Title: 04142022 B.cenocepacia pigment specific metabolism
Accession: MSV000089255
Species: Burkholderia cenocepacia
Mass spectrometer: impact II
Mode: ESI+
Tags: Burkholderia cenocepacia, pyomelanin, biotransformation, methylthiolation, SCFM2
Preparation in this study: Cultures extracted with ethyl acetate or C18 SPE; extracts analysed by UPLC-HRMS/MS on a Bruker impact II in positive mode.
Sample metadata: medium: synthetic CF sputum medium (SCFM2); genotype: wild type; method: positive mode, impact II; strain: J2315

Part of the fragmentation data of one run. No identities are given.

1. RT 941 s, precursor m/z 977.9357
#mz, Relative intensity
659.2865, 1.000
660.2902, 0.341
661.2932, 0.079
974.9287, 0.025
977.9343, 0.728

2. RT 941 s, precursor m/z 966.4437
#mz, Relative intensity
525.1825, 0.029
581.2424, 0.358
582.2474, 0.109
637.3051, 1.000
638.3083, 0.374
639.3134, 0.075
659.2866, 0.873
660.2902, 0.359
661.2947, 0.067
966.4425, 0.748

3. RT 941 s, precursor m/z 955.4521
#mz, Relative intensity
525.1826, 0.030
581.2429, 0.283
582.2457, 0.097
637.3043, 1.000
638.3086, 0.377
639.3107, 0.065

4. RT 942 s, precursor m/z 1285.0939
#mz, Relative intensity
637.3048, 1.000
638.3089, 0.358
659.2860, 0.827
660.2905, 0.304
966.4425, 0.155
966.9449, 0.155
1273.6013, 0.516
1274.6041, 0.326
1275.6031, 0.124
1285.0941, 0.231

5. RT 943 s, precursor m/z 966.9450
#mz, Relative intensity
525.1818, 0.034
581.2442, 0.369
582.2454, 0.097
637.3051, 1.000
638.3082, 0.359
639.3115, 0.086
659.2863, 0.884
660.2899, 0.335
661.2931, 0.080
966.9449, 0.833

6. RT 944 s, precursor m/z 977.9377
#mz, Relative intensity
659.2867, 1.000
660.2900, 0.360
661.2952, 0.080
977.9349, 0.801

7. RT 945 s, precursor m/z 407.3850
#mz, Relative intensity
197.1768, 0.053
250.1768, 0.059
295.2621, 0.138
351.3240, 0.303
407.3849, 1.000

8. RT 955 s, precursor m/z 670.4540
#mz, Relative intensity
142.0258, 0.031
670.4538, 1.000

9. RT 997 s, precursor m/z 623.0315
#mz, Relative intensity
289.9444, 0.212
331.9551, 0.256
393.9720, 0.545
413.9777, 0.242
455.9877, 0.346
475.9923, 0.285
477.9904, 0.602
540.0088, 0.828
558.0163, 0.410
623.0316, 1.000

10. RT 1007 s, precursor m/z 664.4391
#mz, Relative intensity
662.4402, 0.096
662.9388, 0.094
664.4355, 1.000

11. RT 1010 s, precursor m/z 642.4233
#mz, Relative intensity
642.4225, 1.000

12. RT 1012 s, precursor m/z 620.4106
#mz, Relative intensity
477.9911, 0.041
540.0076, 0.096
620.4089, 1.000

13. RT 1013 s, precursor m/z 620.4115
#mz, Relative intensity
540.0062, 0.103
620.4086, 1.000

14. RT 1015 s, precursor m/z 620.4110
#mz, Relative intensity
477.9912, 0.035
540.0062, 0.090
620.4103, 1.000

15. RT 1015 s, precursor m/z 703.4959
#mz, Relative intensity
184.0732, 0.094
563.5051, 0.135
564.5031, 0.047
703.4958, 1.000

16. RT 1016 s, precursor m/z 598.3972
#mz, Relative intensity
598.3973, 1.000

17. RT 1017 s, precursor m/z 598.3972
#mz, Relative intensity
598.3963, 1.000

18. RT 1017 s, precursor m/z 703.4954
#mz, Relative intensity
184.0733, 0.118
563.5025, 0.155
564.5046, 0.049
703.4953, 1.000

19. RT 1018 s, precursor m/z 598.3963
#mz, Relative intensity
598.3968, 1.000

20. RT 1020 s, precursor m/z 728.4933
#mz, Relative intensity
164.0079, 0.054
728.4955, 1.000

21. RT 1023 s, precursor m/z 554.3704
#mz, Relative intensity
554.3708, 1.000

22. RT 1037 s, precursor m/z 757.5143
#mz, Relative intensity
757.5171, 1.000

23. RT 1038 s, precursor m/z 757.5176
#mz, Relative intensity
757.5161, 1.000

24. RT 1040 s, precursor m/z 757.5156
#mz, Relative intensity
757.5156, 1.000

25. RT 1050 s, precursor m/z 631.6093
#mz, Relative intensity
320.2928, 0.249
321.2965, 0.048
334.3083, 1.000
335.3120, 0.213
629.4223, 0.022

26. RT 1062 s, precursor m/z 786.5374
#mz, Relative intensity
393.2985, 0.029
786.5384, 1.000

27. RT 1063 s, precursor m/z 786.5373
#mz, Relative intensity
393.2979, 0.097
394.3009, 0.038
413.2688, 0.056
786.5384, 1.000

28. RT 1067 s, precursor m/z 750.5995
#mz, Relative intensity
189.0161, 0.024
301.1413, 0.137
302.1458, 0.023
413.2664, 1.000
414.2702, 0.244
415.2715, 0.030

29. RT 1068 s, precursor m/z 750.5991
#mz, Relative intensity
189.0166, 0.030
301.1411, 0.145
302.1447, 0.025
413.2660, 1.000
414.2694, 0.237
415.2732, 0.031

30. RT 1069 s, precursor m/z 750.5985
#mz, Relative intensity
171.0049, 0.024
189.0159, 0.021
301.1412, 0.126
413.2660, 1.000
414.2694, 0.245
415.2716, 0.030

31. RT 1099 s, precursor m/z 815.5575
#mz, Relative intensity
815.5601, 1.000

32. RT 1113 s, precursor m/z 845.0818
#mz, Relative intensity
844.5803, 1.000
845.0812, 0.878

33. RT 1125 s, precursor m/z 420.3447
#mz, Relative intensity
85.1010, 0.044
122.0576, 0.126
149.0227, 0.232
420.3455, 1.000

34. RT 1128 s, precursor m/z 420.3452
#mz, Relative intensity
114.0911, 0.040
122.0573, 0.134
127.1478, 0.064
149.0235, 0.212
420.3448, 1.000

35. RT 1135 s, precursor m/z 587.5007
#mz, Relative intensity
587.4986, 1.000

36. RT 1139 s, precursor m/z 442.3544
#mz, Relative intensity
91.0538, 1.000
92.0573, 0.071
196.1441, 0.023
198.1607, 0.027
350.2918, 0.089
442.3537, 0.439

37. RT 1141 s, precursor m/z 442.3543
#mz, Relative intensity
86.0953, 0.030
91.0538, 1.000
92.0574, 0.067
132.1020, 0.028
350.2925, 0.120
442.3542, 0.693

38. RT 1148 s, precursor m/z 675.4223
#mz, Relative intensity
200.9525, 0.036
327.2246, 0.043
672.7857, 0.074
673.1199, 0.081
673.4546, 0.102
673.7823, 0.033
675.4216, 1.000

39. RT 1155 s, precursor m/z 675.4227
#mz, Relative intensity
200.9532, 0.032
327.2272, 0.031
672.7847, 0.024
673.1138, 0.055
673.4489, 0.057
675.4210, 1.000

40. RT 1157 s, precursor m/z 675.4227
#mz, Relative intensity
200.9528, 0.024
419.1844, 0.014
672.7869, 0.022
673.1188, 0.035
673.4514, 0.042
675.4221, 1.000

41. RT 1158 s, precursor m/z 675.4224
#mz, Relative intensity
200.9520, 0.018
672.7810, 0.019
673.1173, 0.036
673.4512, 0.022
673.7877, 0.015
675.4222, 1.000

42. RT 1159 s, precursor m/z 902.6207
#mz, Relative intensity
902.6209, 1.000

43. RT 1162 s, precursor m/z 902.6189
#mz, Relative intensity
117.0916, 0.021
226.9505, 0.030
429.3308, 0.018
902.6210, 1.000

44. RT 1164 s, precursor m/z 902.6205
#mz, Relative intensity
901.5955, 0.048
902.6209, 1.000

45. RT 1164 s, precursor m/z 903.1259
#mz, Relative intensity
901.5833, 0.052
903.1222, 1.000

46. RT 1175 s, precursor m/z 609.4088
#mz, Relative intensity
200.9516, 0.046
609.4101, 1.000

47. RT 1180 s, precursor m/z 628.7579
#mz, Relative intensity
627.4080, 0.090
627.6596, 0.092
627.9096, 0.047
628.4078, 0.050
628.7584, 0.939
629.0924, 1.000

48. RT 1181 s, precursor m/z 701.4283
#mz, Relative intensity
119.0851, 0.036
226.9522, 0.044
701.4285, 1.000

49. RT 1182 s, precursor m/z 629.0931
#mz, Relative intensity
627.4022, 0.058
629.0929, 1.000

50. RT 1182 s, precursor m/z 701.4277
#mz, Relative intensity
226.9509, 0.053
701.4293, 1.000

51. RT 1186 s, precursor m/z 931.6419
#mz, Relative intensity
929.6086, 0.053
931.6425, 1.000

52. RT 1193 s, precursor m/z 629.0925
#mz, Relative intensity
628.7571, 0.944
629.0919, 1.000
629.4251, 0.640

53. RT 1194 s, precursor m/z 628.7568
#mz, Relative intensity
628.7562, 0.957
629.0912, 1.000

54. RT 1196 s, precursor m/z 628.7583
#mz, Relative intensity
627.3177, 0.045
628.7576, 1.000
629.0916, 0.967

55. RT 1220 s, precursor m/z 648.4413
#mz, Relative intensity
648.1048, 0.965
648.4385, 1.000
648.7740, 0.647

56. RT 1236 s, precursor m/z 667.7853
#mz, Relative intensity
622.0282, 0.047
667.7872, 1.000

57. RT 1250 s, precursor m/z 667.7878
#mz, Relative intensity
622.0311, 0.033
667.7859, 1.000

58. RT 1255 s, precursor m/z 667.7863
#mz, Relative intensity
622.0298, 0.047
667.7864, 1.000

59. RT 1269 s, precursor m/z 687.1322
#mz, Relative intensity
617.5078, 0.041
685.4328, 0.054
687.1334, 1.000

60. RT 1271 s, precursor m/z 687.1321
#mz, Relative intensity
686.4474, 0.054
686.7999, 1.000
687.1342, 0.998
687.4689, 0.629

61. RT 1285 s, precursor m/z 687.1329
#mz, Relative intensity
617.5102, 0.047
687.1337, 1.000

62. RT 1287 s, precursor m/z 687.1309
#mz, Relative intensity
617.5107, 0.043
687.1351, 1.000

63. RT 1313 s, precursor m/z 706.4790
#mz, Relative intensity
706.1461, 0.761
706.4803, 1.000
706.8139, 0.638

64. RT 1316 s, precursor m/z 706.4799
#mz, Relative intensity
706.1450, 0.853
706.4797, 1.000
706.8140, 0.716

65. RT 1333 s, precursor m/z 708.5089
#mz, Relative intensity
439.2029, 0.269
495.2653, 1.000
496.2703, 0.333
551.3292, 0.498
663.4524, 0.610
664.4570, 0.290
706.1461, 0.462
706.4802, 0.460
706.8157, 0.364
708.5098, 0.859

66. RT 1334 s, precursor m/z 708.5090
#mz, Relative intensity
439.2058, 0.267
495.2672, 1.000
496.2711, 0.299
551.3291, 0.459
663.4531, 0.613
664.4579, 0.253
706.1481, 0.232
706.4808, 0.260
706.8171, 0.223
708.5104, 0.809

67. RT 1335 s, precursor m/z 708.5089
#mz, Relative intensity
439.2046, 0.274
495.2662, 1.000
496.2704, 0.305
551.3289, 0.489
552.3323, 0.188
607.3912, 0.126
663.4523, 0.483
664.4577, 0.206
706.4807, 0.143
708.5103, 0.686

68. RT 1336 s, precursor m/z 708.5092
#mz, Relative intensity
439.2035, 0.294
495.2656, 1.000
496.2698, 0.300
551.3278, 0.446
552.3322, 0.159
607.3905, 0.124
663.4526, 0.461
664.4560, 0.163
706.4810, 0.108
708.5105, 0.610

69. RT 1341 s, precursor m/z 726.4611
#mz, Relative intensity
685.4339, 1.000
686.4383, 0.397
687.4395, 0.103

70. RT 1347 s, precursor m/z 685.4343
#mz, Relative intensity
685.4353, 1.000

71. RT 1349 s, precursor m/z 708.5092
#mz, Relative intensity
439.2040, 0.249
440.2079, 0.079
495.2655, 1.000
496.2695, 0.326
551.3287, 0.472
552.3337, 0.178
607.3919, 0.151
663.4533, 0.616
664.4557, 0.296
708.5116, 0.963

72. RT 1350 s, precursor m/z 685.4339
#mz, Relative intensity
685.4340, 1.000

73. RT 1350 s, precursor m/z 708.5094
#mz, Relative intensity
439.2038, 0.265
495.2662, 0.983
496.2695, 0.297
551.3288, 0.470
552.3329, 0.168
607.3920, 0.128
663.4534, 0.705
664.4567, 0.329
706.1461, 0.063
708.5101, 1.000

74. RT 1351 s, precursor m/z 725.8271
#mz, Relative intensity
685.4335, 1.000
686.4382, 0.429
687.4380, 0.051
725.8270, 0.595

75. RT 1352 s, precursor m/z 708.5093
#mz, Relative intensity
439.2043, 0.301
495.2668, 1.000
496.2718, 0.326
551.3295, 0.469
552.3344, 0.204
607.3915, 0.125
663.4518, 0.594
664.4569, 0.253
706.4816, 0.114
708.5100, 0.868

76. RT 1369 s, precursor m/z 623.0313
#mz, Relative intensity
393.9719, 0.348
455.9907, 0.225
475.9918, 0.253
477.9895, 0.307
540.0042, 0.680
623.0319, 1.000

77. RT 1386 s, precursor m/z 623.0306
#mz, Relative intensity
289.9442, 0.179
331.9537, 0.266
393.9718, 0.309
413.9756, 0.225
455.9865, 0.218
475.9943, 0.245
477.9921, 0.435
540.0062, 0.638
558.0170, 0.276
623.0312, 1.000

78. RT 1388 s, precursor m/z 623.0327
#mz, Relative intensity
289.9448, 0.193
331.9545, 0.216
393.9708, 0.300
413.9760, 0.179
455.9882, 0.205
475.9952, 0.295
477.9886, 0.352
540.0055, 0.758
558.0168, 0.261
623.0312, 1.000

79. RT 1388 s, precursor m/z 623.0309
#mz, Relative intensity
331.9543, 0.243
351.9595, 0.172
393.9713, 0.344
413.9782, 0.261
455.9874, 0.244
475.9930, 0.279
477.9905, 0.375
540.0062, 0.755
558.0156, 0.320
623.0312, 1.000

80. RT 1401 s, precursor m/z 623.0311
#mz, Relative intensity
331.9537, 0.321
393.9707, 0.462
413.9769, 0.291
415.9728, 0.258
455.9869, 0.303
475.9948, 0.359
477.9884, 0.366
540.0060, 0.854
558.0179, 0.279
623.0313, 1.000

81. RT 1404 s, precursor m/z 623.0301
#mz, Relative intensity
331.9543, 0.292
393.9711, 0.520
413.9775, 0.350
415.9733, 0.282
455.9871, 0.387
475.9939, 0.345
477.9893, 0.544
540.0067, 0.911
558.0173, 0.325
623.0331, 1.000

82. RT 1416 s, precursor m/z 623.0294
#mz, Relative intensity
331.9550, 0.331
393.9714, 0.477
413.9766, 0.321
415.9717, 0.260
455.9877, 0.286
475.9935, 0.420
477.9909, 0.502
540.0062, 0.851
558.0161, 0.286
623.0315, 1.000

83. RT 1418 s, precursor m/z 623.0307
#mz, Relative intensity
331.9539, 0.283
393.9701, 0.403
413.9768, 0.253
415.9717, 0.205
455.9898, 0.299
475.9938, 0.293
477.9893, 0.524
540.0055, 0.747
558.0170, 0.340
623.0325, 1.000

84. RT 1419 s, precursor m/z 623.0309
#mz, Relative intensity
331.9540, 0.238
351.9602, 0.182
393.9713, 0.346
413.9775, 0.273
455.9889, 0.244
475.9938, 0.276
477.9894, 0.462
540.0067, 0.731
558.0184, 0.267
623.0318, 1.000

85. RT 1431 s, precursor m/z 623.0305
#mz, Relative intensity
331.9544, 0.253
393.9698, 0.452
413.9775, 0.237
415.9730, 0.212
455.9883, 0.274
475.9944, 0.294
477.9909, 0.438
540.0073, 0.788
558.0178, 0.327
623.0320, 1.000

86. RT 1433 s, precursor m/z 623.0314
#mz, Relative intensity
331.9530, 0.246
393.9708, 0.372
413.9771, 0.256
415.9732, 0.227
455.9874, 0.294
475.9943, 0.333
477.9908, 0.496
540.0058, 0.757
558.0163, 0.286
623.0310, 1.000

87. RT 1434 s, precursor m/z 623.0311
#mz, Relative intensity
331.9540, 0.211
393.9715, 0.347
413.9778, 0.207
415.9733, 0.201
455.9883, 0.233
475.9947, 0.303
477.9908, 0.338
540.0065, 0.784
558.0180, 0.283
623.0310, 1.000

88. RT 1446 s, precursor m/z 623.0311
#mz, Relative intensity
331.9548, 0.247
393.9705, 0.445
413.9766, 0.298
415.9740, 0.265
455.9879, 0.261
475.9950, 0.260
477.9900, 0.448
540.0080, 0.776
558.0173, 0.301
623.0316, 1.000

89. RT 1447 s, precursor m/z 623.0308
#mz, Relative intensity
331.9536, 0.298
393.9711, 0.534
413.9760, 0.339
415.9737, 0.209
455.9880, 0.274
475.9930, 0.324
477.9901, 0.531
540.0056, 0.908
558.0184, 0.287
623.0307, 1.000

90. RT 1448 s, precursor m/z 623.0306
#mz, Relative intensity
331.9538, 0.368
393.9712, 0.454
413.9767, 0.339
415.9727, 0.262
455.9870, 0.390
475.9941, 0.378
477.9897, 0.538
540.0068, 0.871
558.0166, 0.311
623.0319, 1.000

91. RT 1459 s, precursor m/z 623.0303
#mz, Relative intensity
289.9427, 0.168
331.9552, 0.275
393.9705, 0.396
413.9767, 0.223
455.9879, 0.255
475.9951, 0.305
477.9904, 0.337
540.0095, 0.634
558.0193, 0.232
623.0329, 1.000

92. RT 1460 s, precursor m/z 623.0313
#mz, Relative intensity
331.9558, 0.295
393.9709, 0.380
413.9771, 0.213
415.9714, 0.164
455.9883, 0.243
475.9951, 0.320
477.9893, 0.398
540.0061, 0.682
558.0181, 0.229
623.0320, 1.000

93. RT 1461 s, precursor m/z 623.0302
#mz, Relative intensity
289.9442, 0.207
331.9532, 0.290
393.9719, 0.386
413.9769, 0.275
455.9866, 0.296
475.9944, 0.359
477.9908, 0.438
540.0059, 0.695
558.0183, 0.290
623.0303, 1.000

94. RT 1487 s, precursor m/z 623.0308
#mz, Relative intensity
331.9551, 0.335
393.9713, 0.556
413.9771, 0.275
415.9716, 0.266
455.9876, 0.412
475.9959, 0.243
477.9896, 0.468
540.0068, 0.758
558.0172, 0.334
623.0303, 1.000

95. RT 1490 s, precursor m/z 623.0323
#mz, Relative intensity
289.9436, 0.300
331.9551, 0.260
393.9706, 0.440
413.9775, 0.281
455.9878, 0.305
475.9922, 0.337
477.9872, 0.415
540.0076, 0.739
558.0137, 0.274
623.0318, 1.000

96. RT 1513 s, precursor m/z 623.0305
#mz, Relative intensity
331.9564, 0.304
393.9711, 0.501
413.9780, 0.401
415.9740, 0.285
455.9898, 0.357
475.9954, 0.357
477.9916, 0.596
540.0073, 0.987
558.0184, 0.261
623.0318, 1.000

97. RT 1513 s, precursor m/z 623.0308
#mz, Relative intensity
331.9534, 0.283
393.9720, 0.434
413.9773, 0.223
415.9757, 0.224
455.9886, 0.312
475.9946, 0.331
477.9890, 0.400
540.0048, 0.797
558.0174, 0.287
623.0305, 1.000

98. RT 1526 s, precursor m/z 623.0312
#mz, Relative intensity
331.9520, 0.205
351.9595, 0.154
393.9705, 0.395
413.9790, 0.180
455.9869, 0.260
475.9915, 0.192
477.9896, 0.246
540.0070, 0.706
558.0162, 0.254
623.0309, 1.000
